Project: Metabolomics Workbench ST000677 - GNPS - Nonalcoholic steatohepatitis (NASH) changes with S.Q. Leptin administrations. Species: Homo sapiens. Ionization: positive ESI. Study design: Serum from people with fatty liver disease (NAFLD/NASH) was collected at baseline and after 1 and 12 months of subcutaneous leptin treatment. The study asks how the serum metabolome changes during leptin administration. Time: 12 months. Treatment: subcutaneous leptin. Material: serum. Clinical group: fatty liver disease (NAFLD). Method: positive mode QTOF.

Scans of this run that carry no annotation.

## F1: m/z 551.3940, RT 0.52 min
- s above 50% of base peak: 453.1675 551.3917
- m 15-50%: 542.8824
- w below 15%: 89.0596 119.0850 133.0854 137.0705 145.1204 177.1152 189.1498 203.1605 235.1500 415.2097 425.1262 425.1473 447.1116 447.1340 469.1532 469.2002 491.1509 516.3871

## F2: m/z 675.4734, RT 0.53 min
- s above 50% of base peak: 437.1927 675.4716
- w below 15%: 159.1358 425.1373

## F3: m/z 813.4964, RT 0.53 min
- s above 50% of base peak: 813.4936
- m 15-50%: 425.1330 426.1385 427.1356

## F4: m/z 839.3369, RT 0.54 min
- s above 50% of base peak: 453.1656
- m 15-50%: 425.1352
- w below 15%: 839.3351

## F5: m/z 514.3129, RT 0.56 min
- s above 50% of base peak: 514.3146
- w below 15%: 83.0875 100.1131 119.0855 135.0793 219.1738 281.1369 295.1104 397.1956 415.2106 454.1686 461.3251 479.3323 497.3426 505.8565 512.6703

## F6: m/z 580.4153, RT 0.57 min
- s above 50% of base peak: 580.4121
- w below 15%: 59.0519 89.0619 101.0951 103.0770 119.0830 131.1032 133.0853 145.1220 147.1019 159.1377 161.1158 166.1310 177.1150 189.1481 191.1258 203.1624 301.1381 302.1466 307.2098 337.2051 415.1919 437.1938 454.1638 476.1517 571.8995 572.3947 578.5677

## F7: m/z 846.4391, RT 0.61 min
- s above 50% of base peak: 415.2096 432.2360
- m 15-50%: 846.4368
- w below 15%: 119.0857 135.0805 281.1380 295.1172 397.2002 413.8939

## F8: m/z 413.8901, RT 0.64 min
- s above 50% of base peak: 88.1147 119.0854 396.2867 397.2112
- m 15-50%: 133.0604 373.1579
- w below 15%: 59.0516 159.1351 397.3083

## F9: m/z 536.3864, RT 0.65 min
- s above 50% of base peak: 536.3854
- m 15-50%: 454.1680 527.8757
- w below 15%: 59.0516 87.0816 89.0607 115.1120 119.0870 133.0870 145.1218 147.1009 159.1370 177.1075 189.1456 191.1269 203.1622 281.0485 438.1855 438.2039 453.1572 453.1819 476.1646 501.3378 514.3600 519.1810 519.3255 528.3632 528.3774

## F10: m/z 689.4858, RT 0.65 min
- s above 50% of base peak: 689.4880
- w below 15%: 89.0618 101.0988 131.1066 133.0840 145.1212 159.1374 173.1210 189.1512 191.1255 203.1632 249.1762 293.1956 416.2169 432.2101 432.2321 433.2291 437.1883 437.2104 453.1739 455.1698 558.3708 602.4258 616.4095 646.4344 660.4435 680.9803 687.2678

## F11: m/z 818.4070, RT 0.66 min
- s above 50% of base peak: 415.2098 432.2380
- m 15-50%: 387.1837 818.4094
- w below 15%: 119.0863 135.0797 281.1402 404.2069

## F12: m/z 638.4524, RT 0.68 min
- s above 50% of base peak: 638.4467
- w below 15%: 59.0511 89.0610 101.0989 103.0774 131.1064 133.0842 147.1026 159.1372 177.1138 189.1459 191.1272 203.1637 217.1813 223.1581 224.1787 247.1904 263.7031 293.1829 358.7529 437.1848 437.3087 438.2033 453.1665 500.3588 511.8591 629.9407 636.4401
